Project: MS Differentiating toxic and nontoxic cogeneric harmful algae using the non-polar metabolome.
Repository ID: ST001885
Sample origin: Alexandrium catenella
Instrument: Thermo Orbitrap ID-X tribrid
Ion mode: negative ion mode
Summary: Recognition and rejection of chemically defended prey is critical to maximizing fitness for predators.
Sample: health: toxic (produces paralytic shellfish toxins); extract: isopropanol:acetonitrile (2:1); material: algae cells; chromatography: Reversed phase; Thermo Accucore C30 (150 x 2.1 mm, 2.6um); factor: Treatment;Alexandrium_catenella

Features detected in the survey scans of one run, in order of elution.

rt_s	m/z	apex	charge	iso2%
425	1215.753	8.9e4	1	-
425	831.636	1.6e5	1	-
425	953.731	1.4e5	1	-
426	1596.119	4.6e5	1	62
426	979.746	2.6e5	1	-
426	958.751	1.9e5	1	-
426	1259.851	1.6e5	-	-
426	1290.935	1.0e5	1	-
426	593.082	1.5e5	-	-
426	1137.783	1.1e5	-	-
427	713.574	5.2e5	1	-
427	712.578	1.4e5	-	-
427	781.562	1.2e5	-	-
428	609.594	2.6e5	1	-
428	1260.854	1.9e5	1	-
428	1108.796	1.6e5	1	-
428	561.036	1.2e5	-	-
428	1060.804	2.0e5	1	-
428	1343.024	1.1e5	1	44
429	1914.481	2.0e5	1	-
429	1913.481	9.0e4	-	-
429	907.725	8.8e4	-	-
429	1037.780	3.2e5	1	27
430	180.973	2.5e5	-	-
430	913.657	2.2e5	1	-
430	479.091	1.6e5	-	-
431	257.052	1.5e5	-	-
431	437.043	9.9e4	-	-
431	1007.756	3.8e5	1	21
431	955.725	2.5e5	1	-
432	1591.103	8.4e4	1	-
433	1381.912	1.3e5	1	41
433	971.712	8.9e4	1	-
433	397.889	8.4e4	-	-
433	1041.720	1.1e5	1	-
433	351.008	8.9e4	-	-
434	922.402	3.1e5	1	-
434	158.975	3.0e5	-	-
434	1988.498	1.2e5	1	-
434	1465.900	3.1e5	1	54
434	316.948	1.4e5	-	-
435	1431.928	1.1e5	1	-
435	958.751	1.1e5	1	-
435	368.999	9.6e4	-	-
436	1386.947	1.2e5	-	-
436	1624.151	5.5e5	1	60
436	1593.119	1.2e5	1	66
437	1425.900	9.5e4	1	-
438	1433.944	3.4e5	1	42
438	1423.099	1.2e5	1	-
439	1139.800	1.5e5	1	-
439	401.005	9.3e4	-	-
439	1460.023	8.6e4	1	-
440	1383.928	3.9e5	1	47
440	1607.136	1.7e5	1	59
440	776.434	1.1e5	-	-
440	1067.736	8.6e4	1	-
440	218.989	1.1e5	-	-
440	1371.056	1.0e5	1	54
441	1062.820	2.6e5	1	24
441	941.689	9.0e4	-	-
441	383.014	8.4e4	-	-
443	1409.944	1.5e5	1	61
443	1619.136	1.4e5	1	-
443	935.757	1.0e5	-	-
443	844.595	9.7e4	-	-
443	1039.795	1.1e5	1	-
443	1570.077	1.1e5	1	-
443	351.008	9.3e4	-	-
444	1213.867	2.5e5	1	43
444	1187.851	1.4e5	1	43
444	1688.119	9.9e4	1	85
446	967.704	2.6e5	1	26
446	231.932	2.0e5	-	-
446	1570.983	1.3e5	-	-
448	1569.980	1.4e5	-	-
449	983.540	1.4e5	1	-
449	1474.038	9.7e4	1	-
449	1588.085	2.4e5	1	58
449	1621.151	1.1e5	1	56
450	1411.959	2.9e5	1	50
450	811.464	1.1e5	-	-
450	1453.931	2.9e5	1	46
450	1451.129	1.1e5	1	56
451	880.741	8.6e4	-	-
452	1488.054	2.6e5	1	62
452	1635.167	2.2e5	1	63
452	158.975	1.4e5	-	-
452	950.433	1.1e5	1	-
453	351.008	8.7e4	-	-
454	593.082	1.2e5	-	-
455	415.021	9.3e4	-	-
457	1399.966	9.1e4	1	-
459	1435.992	1.2e5	1	75
459	969.720	1.1e5	1	-
459	401.005	9.8e4	-	-
459	995.735	1.8e5	1	-
460	351.008	9.0e4	-	-
462	1616.116	5.0e5	1	55
462	1502.070	1.4e5	1	57
462	1439.990	8.9e4	1	-
465	995.735	3.2e5	1	24
465	1021.751	2.0e5	1	34
467	437.043	1.2e5	-	-
467	1516.085	1.1e5	1	67
469	218.989	9.2e4	-	-
470	593.082	9.6e4	-	-
470	445.012	8.4e4	-	-
470	1427.998	2.5e5	1	46
471	384.935	1.4e5	-	-
471	452.923	9.1e4	-	-
472	1703.075	9.1e4	1	67
473	194.989	9.4e4	-	-
473	525.096	9.7e4	-	-
474	921.720	3.6e5	1	-
474	317.018	8.5e4	-	-
476	895.704	1.3e5	1	-
477	811.464	9.2e4	-	-
478	747.609	4.7e5	-	-
478	383.014	8.9e4	-	-
479	351.008	1.0e5	-	-
480	748.616	2.5e5	1	-
480	158.975	9.2e4	-	-
481	452.923	1.3e5	-	-
481	593.082	1.3e5	-	-
481	1390.007	9.6e4	1	-
482	563.032	9.3e4	-	-
483	383.014	9.0e4	-	-
484	323.013	1.7e5	-	-
484	1227.861	1.4e5	1	46
484	387.026	1.4e5	-	-
484	401.005	1.0e5	-	-
485	259.002	1.8e5	-	-
485	336.993	8.9e4	-	-
487	351.008	1.0e5	-	-
487	1456.029	2.5e5	1	47
488	455.014	1.8e5	-	-
488	368.999	1.0e5	-	-
488	276.992	1.3e5	-	-
488	451.039	1.2e5	-	-
489	180.973	4.2e5	-	-
489	369.035	9.3e4	-	-
489	209.004	9.0e4	-	-
489	174.956	1.4e5	-	-
490	1075.798	1.0e5	1	-
492	218.989	9.6e4	-	-
492	384.935	2.0e5	-	-
492	515.016	1.0e5	-	-
493	351.008	8.8e4	-	-
493	844.595	8.6e4	-	-
493	551.034	1.1e5	-	-
494	291.008	2.0e5	-	-
496	949.751	3.2e5	1	23
496	975.766	1.2e5	1	-
499	257.052	2.6e5	-	-
499	359.065	1.2e5	-	-
499	303.057	9.2e4	-	-
500	397.889	1.4e5	-	-
501	383.014	8.3e4	-	-
501	337.029	1.2e5	-	-
503	384.935	3.3e5	-	-
503	452.923	2.6e5	-	-
503	376.985	1.1e5	-	-
503	351.008	9.9e4	-	-
503	520.911	8.3e4	-	-
504	593.082	1.3e5	-	-
504	158.975	1.0e5	-	-
504	401.005	9.4e4	-	-
504	487.020	1.7e5	-	-
504	194.989	9.5e4	-	-
505	341.004	2.1e5	-	-
505	537.018	1.3e5	-	-
506	437.023	1.6e5	-	-
506	469.030	1.6e5	-	-
506	561.036	8.9e4	-	-
506	345.104	5.1e5	1	-
506	359.065	1.5e5	-	-
508	875.735	2.0e5	1	22
508	300.102	1.0e5	-	-
509	849.719	1.1e5	1	-
509	257.052	2.6e5	-	-
511	300.098	1.1e5	-	-
512	351.008	9.6e4	-	-
514	192.989	1.5e5	-	-
514	844.595	1.2e5	-	-
514	358.994	1.6e5	-	-
516	593.082	1.4e5	-	-
517	320.998	9.5e4	-	-
517	176.998	8.4e4	-	-
518	401.005	9.6e4	-	-
518	1181.876	9.2e4	1	-
519	383.014	9.2e4	-	-
521	451.002	1.1e5	-	-
521	351.008	1.0e5	-	-
522	519.027	1.4e5	-	-
524	368.999	1.1e5	-	-
524	218.989	1.0e5	-	-
524	601.029	1.1e5	-	-
524	326.988	1.1e5	-	-
525	619.020	9.9e4	-	-
